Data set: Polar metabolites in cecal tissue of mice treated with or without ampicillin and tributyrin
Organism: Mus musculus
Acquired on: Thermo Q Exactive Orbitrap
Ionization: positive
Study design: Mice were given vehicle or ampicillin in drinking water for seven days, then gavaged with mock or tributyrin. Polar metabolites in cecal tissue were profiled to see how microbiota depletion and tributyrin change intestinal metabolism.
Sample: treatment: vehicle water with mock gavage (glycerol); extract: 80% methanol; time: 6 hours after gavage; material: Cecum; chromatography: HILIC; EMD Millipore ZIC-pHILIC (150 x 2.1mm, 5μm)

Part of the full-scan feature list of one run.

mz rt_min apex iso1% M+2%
184.060 12.48 9.0e5 8 -
170.092 12.55 2.2e6 7 -
90.055 12.55 1.5e6 - -
127.050 12.64 1.5e6 5 -
59.061 12.64 1.4e6 - -
234.077 12.74 1.5e6 7 5
276.191 12.84 1.3e6 17 -
280.092 12.87 8.5e6 10 -
296.066 12.87 6.8e6 8 6
362.084 12.93 1.9e6 13 -
262.605 12.93 1.3e6 36 -
283.110 12.93 1.1e6 - -
537.195 12.94 1.3e7 18 4
553.168 12.94 6.4e6 18 8
526.197 12.94 3.0e6 52 -
446.159 12.94 1.0e6 18 4
262.103 12.96 8.8e6 5 -
104.107 12.96 5.0e6 - -
72.981 12.96 1.6e6 - -
794.297 12.97 6.2e6 27 7
654.748 12.97 2.3e6 60 -
810.270 12.97 1.6e6 27 14
258.110 13.00 4.2e8 9 1
284.106 13.00 4.2e6 9 -
261.605 13.00 1.8e6 - -
515.213 13.00 4.9e7 18 4
772.315 13.00 2.6e6 28 8
523.198 13.00 2.2e6 18 4
72.981 13.03 2.9e6 - -
646.282 13.06 3.9e6 22 5
668.264 13.06 1.3e6 26 5
389.179 13.09 1.0e7 13 -
132.027 13.12 9.5e5 - -
87.079 13.15 1.1e6 - -
132.126 13.15 1.1e6 - -
651.318 13.15 1.0e6 23 6
520.249 13.15 1.0e6 19 4
132.077 13.18 1.5e9 4 -
133.074 13.18 1.5e7 4 -
114.066 13.18 2.6e6 - -
263.146 13.21 1.9e7 8 -
72.981 13.21 3.0e6 - -
72.056 13.21 1.1e6 - -
230.096 13.21 9.3e5 - -
588.111 13.25 1.3e6 21 5
170.033 13.31 1.4e6 - -
154.059 13.31 1.1e6 - -
132.126 13.34 1.0e6 - -
72.981 13.37 2.2e6 - -
129.066 13.43 1.1e6 - -
100.112 13.43 9.6e5 - -
90.055 13.46 7.8e7 4 1
168.077 13.46 6.2e6 7 -
94.062 13.46 1.3e6 - -
120.065 13.50 2.8e7 4 1
102.055 13.50 4.0e6 6 -
74.060 13.50 2.3e6 - -
125.076 13.50 2.2e6 - -
146.092 13.59 2.9e6 5 -
189.123 13.59 1.2e6 10 -
247.058 13.62 8.5e5 8 -
190.107 13.66 1.1e6 8 -
156.077 13.69 3.3e7 7 -
88.076 13.69 2.0e6 - -
171.113 13.69 1.4e6 - -
165.088 13.72 1.0e7 - -
110.071 13.72 1.9e6 6 -
110.027 13.75 5.2e6 2 5
239.139 13.78 8.9e5 - -
322.107 13.85 9.5e5 13 4
104.070 13.91 2.2e7 4 -
87.044 13.91 3.5e6 6 -
86.060 13.91 3.4e6 - -
143.048 13.94 8.2e5 - -
225.123 14.04 9.4e6 13 -
118.086 14.07 1.0e7 5 -
176.092 14.07 1.7e6 - -
101.060 14.07 1.2e6 - -
100.076 14.07 1.1e6 - -
147.076 14.10 2.5e8 6 1
126.022 14.10 1.2e8 2 4
130.050 14.10 7.9e7 6 -
84.044 14.10 1.0e7 5 -
101.071 14.10 4.4e6 5 -
251.037 14.10 4.3e6 5 11
167.048 14.10 3.9e6 5 6
108.011 14.10 1.0e6 - -
72.981 14.10 9.4e5 - -
501.066 14.11 9.5e5 12 17
171.076 14.13 2.9e6 7 -
143.049 14.13 2.2e6 - -
148.073 14.13 2.0e6 - -
127.021 14.13 9.5e5 - -
290.135 14.17 1.4e6 13 -
90.091 14.23 8.9e5 - -
118.061 14.36 9.7e6 3 -
62.060 14.36 5.3e6 3 -
170.058 14.36 1.2e6 5 -
76.039 14.45 5.5e6 3 1
133.061 14.49 5.0e6 4 -
228.098 14.49 8.7e5 10 -
212.095 14.65 1.4e7 8 5
194.085 14.65 8.5e5 9 -
216.063 14.68 1.1e7 5 1
332.562 14.68 3.0e6 24 -
664.116 14.68 1.1e7 26 12
106.050 14.71 8.1e6 4 1
123.055 14.71 4.1e6 6 -
60.045 14.71 8.5e5 - -
348.070 14.74 1.9e7 11 2
559.158 14.78 3.2e6 21 4
176.103 14.80 5.9e7 7 1
159.076 14.80 1.7e7 6 1
136.062 14.80 1.4e6 - -
240.087 14.80 1.1e6 12 -
113.071 14.80 1.0e6 5 -
114.066 14.84 4.1e6 - -
399.144 14.87 3.0e6 17 4
100.112 14.87 1.2e6 - -
308.091 14.97 2.8e6 9 4
184.073 15.16 2.4e8 5 1
367.139 15.16 9.2e6 11 2
58.065 15.19 1.2e6 - -
185.071 15.19 8.5e5 - -
262.051 15.26 1.3e6 - -
222.029 15.26 1.2e6 - -
151.626 15.29 9.1e6 18 -
206.055 15.29 1.5e6 - -
154.074 15.29 1.3e6 - -
148.060 15.32 1.6e8 5 1
130.050 15.32 2.1e7 6 1
84.044 15.32 8.7e6 4 -
102.055 15.32 7.8e6 5 -
190.071 15.35 1.6e6 7 -
260.197 15.35 1.1e6 16 -
162.076 15.54 3.9e6 8 -
245.113 15.61 1.1e6 9 -
250.051 15.61 8.7e5 - -
134.045 15.64 2.0e7 5 1
88.039 15.64 3.4e6 3 -
116.034 15.64 1.2e6 4 -
489.115 15.65 3.8e6 16 3
276.119 15.83 2.1e6 10 1
173.021 15.83 1.5e6 3 -
205.082 15.87 1.9e6 8 -
233.150 16.00 1.8e6 10 -
428.037 16.03 1.8e6 10 3
203.150 16.09 2.7e6 10 5
212.043 16.16 4.5e6 4 1
608.089 16.16 1.2e6 20 6
132.077 16.19 1.9e6 4 -
175.144 16.25 1.2e6 9 -
142.026 16.32 5.5e6 3 1
242.642 16.41 1.6e6 24 -
250.051 16.48 1.5e6 7 7
189.160 16.90 2.2e6 8 -
508.004 17.16 1.7e6 12 4
364.065 17.35 8.0e5 12 -
123.055 17.57 8.4e5 - -
246.181 17.64 4.5e6 11 1
277.103 17.77 1.3e6 11 -
60.056 18.12 6.3e6 1 -
161.128 18.12 5.7e6 8 -
635.141 18.16 1.8e6 24 9
84.911 18.21 1.5e6 - -
613.159 18.25 3.2e7 26 10
651.115 18.25 7.6e6 25 17
307.083 18.28 9.1e6 25 -
689.071 18.31 9.8e5 24 24
727.026 18.31 8.2e5 26 34
250.051 18.37 5.4e6 7 8
94.929 18.69 1.0e7 - -
176.875 18.69 4.8e6 1 21
96.928 18.69 1.6e6 - -
122.924 18.69 9.9e5 - -
160.901 18.89 2.6e6 1 15
78.956 18.92 3.2e6 - -
144.927 18.95 4.5e6 1 7
128.953 19.15 1.5e7 1 1
90.977 19.15 4.6e6 1 -
62.982 19.15 4.2e6 - -
64.016 19.15 4.1e6 3 -
168.946 19.15 1.9e6 1 -
234.918 19.15 8.2e5 3 -
198.957 19.15 8.2e5 - -
147.113 19.24 4.4e6 7 -
130.086 19.24 1.1e6 6 -
175.119 19.53 2.3e7 6 -
185.127 19.60 5.0e6 - -
72.081 20.23 1.1e6 5 -
89.107 20.23 9.1e5 - -
102.128 26.46 9.6e5 - -
79.021 26.46 9.5e5 - -
74.096 26.46 8.9e5 5 -
90.091 26.66 1.1e6 - -
100.112 26.69 1.8e6 7 -
88.112 26.69 1.2e6 6 -
276.196 26.89 1.4e6 17 2
